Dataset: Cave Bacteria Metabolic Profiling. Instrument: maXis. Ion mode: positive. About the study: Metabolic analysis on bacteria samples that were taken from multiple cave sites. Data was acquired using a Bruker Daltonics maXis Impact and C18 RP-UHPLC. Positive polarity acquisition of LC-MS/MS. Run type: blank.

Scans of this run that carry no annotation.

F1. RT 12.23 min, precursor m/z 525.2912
98.095	15
120.080	11
163.002	12
167.050	11
202.899	16
214.913	26
218.043	12
230.890	16
232.926	11
239.095	11
248.866	12
248.903	14
250.943	18
267.246	16
272.858	11
274.822	11
277.815	12
301.675	13
309.210	12
311.065	13
323.901	11
327.193	11
331.138	11
345.895	12
372.883	12
381.893	11
402.315	13
410.296	11
424.858	12
436.761	12
444.824	11
458.777	12
459.148	13
464.841	11
468.543	12
525.285	100

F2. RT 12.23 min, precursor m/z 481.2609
142.007	9
172.867	10
179.117	9
192.900	9
202.901	14
212.105	9
214.920	24
215.926	9
219.127	9
227.075	9
230.890	21
230.917	8
232.928	16
242.138	9
246.861	9
250.938	22
266.918	11
271.075	9
282.882	14
296.310	10
317.054	9
323.018	9
329.899	9
331.110	11
331.212	12
332.355	9
355.851	9
389.128	8
391.221	9
407.993	10
423.270	8
425.325	8
432.406	8
443.151	8
460.744	9
481.262	100

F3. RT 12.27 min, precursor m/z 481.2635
140.919	12
146.940	14
174.900	21
175.056	14
196.105	12
201.898	13
214.918	46
220.908	17
225.108	12
230.888	25
231.896	13
234.924	12
244.157	14
248.900	20
251.948	12
268.036	15
276.865	12
281.006	14
308.822	14
313.175	13
315.073	26
316.813	14
320.077	12
349.230	13
358.846	12
368.012	13
384.818	17
388.853	13
393.812	19
418.498	13
429.187	12
431.842	12
441.143	13
450.286	14
454.968	15
481.262	100

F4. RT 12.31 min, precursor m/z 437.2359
107.062	12
110.067	18
136.063	11
138.003	12
148.063	11
158.931	24
169.101	14
175.870	11
176.941	12
185.106	13
186.921	22
197.139	12
210.163	13
211.072	11
225.060	11
251.150	11
267.132	19
268.951	11
269.793	11
276.792	12
279.119	11
294.151	12
305.905	12
319.064	12
320.910	11
320.952	11
327.225	12
339.081	11
348.202	12
351.354	11
368.977	12
377.341	12
380.960	11
421.876	11
435.337	14
437.235	100

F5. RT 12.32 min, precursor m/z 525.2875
65.985	9
129.103	10
141.105	9
158.929	9
183.083	9
184.145	9
204.968	9
214.918	9
225.123	10
227.108	10
244.138	11
266.909	9
277.130	9
292.873	9
319.913	8
320.832	9
338.836	8
354.902	9
372.951	10
374.943	9
380.184	9
380.891	9
386.755	10
387.948	9
388.794	9
401.235	9
411.771	9
414.288	9
440.490	9
446.363	10
449.510	9
453.713	9
456.172	10
472.237	11
489.700	9
525.289	100

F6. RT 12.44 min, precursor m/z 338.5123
52.949	15
110.071	100
120.080	21
129.101	53
130.022	17
130.088	19
135.093	15
139.087	15
143.015	15
143.101	15
146.945	21
147.115	27
148.068	14
155.093	16
176.110	16
196.941	22
203.909	15
215.931	15
217.132	25
217.861	14
220.871	22
226.137	16
227.141	15
227.162	23
244.163	28
249.140	18
255.150	15
258.158	14
259.904	15
267.106	15
268.163	20
271.072	39
295.204	15
303.125	16
315.149	19
329.195	16

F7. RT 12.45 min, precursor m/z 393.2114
85.958	15
98.959	15
108.066	16
129.067	18
131.073	19
144.930	18
156.998	18
160.102	15
181.064	15
187.018	27
204.889	17
224.167	16
228.912	16
235.118	27
251.264	16
254.108	15
264.116	20
265.089	15
267.080	18
283.862	18
293.861	17
293.970	16
299.139	19
307.880	18
309.150	31
311.067	23
313.159	16
319.188	15
329.175	22
347.185	17
348.187	25
352.802	17
366.192	23
373.970	16
376.188	16
393.211	100

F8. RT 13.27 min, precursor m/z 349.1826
61.891	10
95.059	10
111.072	16
119.054	11
129.105	23
168.948	11
177.134	11
181.005	10
190.876	11
197.046	10
206.142	10
209.000	11
209.033	11
211.100	12
218.068	11
219.895	10
224.017	11
228.019	10
230.964	11
239.023	17
241.025	20
245.016	10
249.109	15
263.076	12
267.082	12
279.112	10
283.071	18
283.092	12
285.087	17
297.885	12
301.878	11
303.860	10
305.206	13
324.683	13
347.230	11
349.184	100

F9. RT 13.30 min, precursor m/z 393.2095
111.967	7
113.033	7
122.057	7
129.105	7
131.043	8
137.966	8
138.987	8
149.021	7
172.091	8
181.093	8
186.086	7
186.130	7
191.076	8
197.096	7
198.214	8
205.053	7
237.094	7
267.077	8
273.169	8
286.859	8
292.108	7
297.946	7
299.957	8
311.067	9
311.168	12
314.989	7
317.064	8
327.077	8
329.082	11
329.184	8
330.182	9
346.226	8
365.202	8
382.169	7
389.950	7
393.208	100

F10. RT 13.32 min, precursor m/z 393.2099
96.083	4
108.078	4
110.072	6
113.071	4
120.054	4
122.990	4
136.074	4
146.974	5
156.018	4
162.001	4
165.041	4
173.021	4
199.125	4
205.107	5
211.151	4
226.061	4
229.073	4
241.769	4
247.121	4
253.949	4
267.082	8
268.801	5
283.091	4
289.995	4
291.147	4
311.061	4
316.685	5
323.939	4
329.046	4
329.177	7
330.183	4
341.225	4
347.189	7
358.036	5
379.107	4
393.209	100

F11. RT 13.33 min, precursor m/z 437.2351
101.060	5
110.074	6
129.114	5
136.079	5
137.075	4
155.095	7
156.079	5
158.080	8
172.094	5
173.092	5
173.129	5
186.219	5
221.096	5
240.078	13
244.833	5
271.067	7
271.162	5
283.911	5
294.021	5
298.159	6
299.231	5
311.780	5
323.242	5
328.113	5
331.195	5
341.354	7
343.237	7
355.193	8
357.814	5
357.844	5
365.681	6
367.024	5
378.202	5
379.920	5
388.139	5
437.236	100

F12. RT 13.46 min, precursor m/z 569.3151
129.107	5
130.031	4
134.115	5
159.083	6
163.114	4
172.101	4
193.773	6
196.116	4
209.872	4
228.010	5
244.109	5
254.130	5
266.126	5
268.212	5
310.690	5
334.169	5
344.797	4
366.922	4
373.147	4
375.416	5
384.686	5
399.246	5
410.028	5
428.101	5
430.964	5
438.236	5
438.898	5
457.114	6
461.085	4
470.140	5
470.234	4
488.803	5
495.245	4
539.227	5
549.709	6
569.315	100
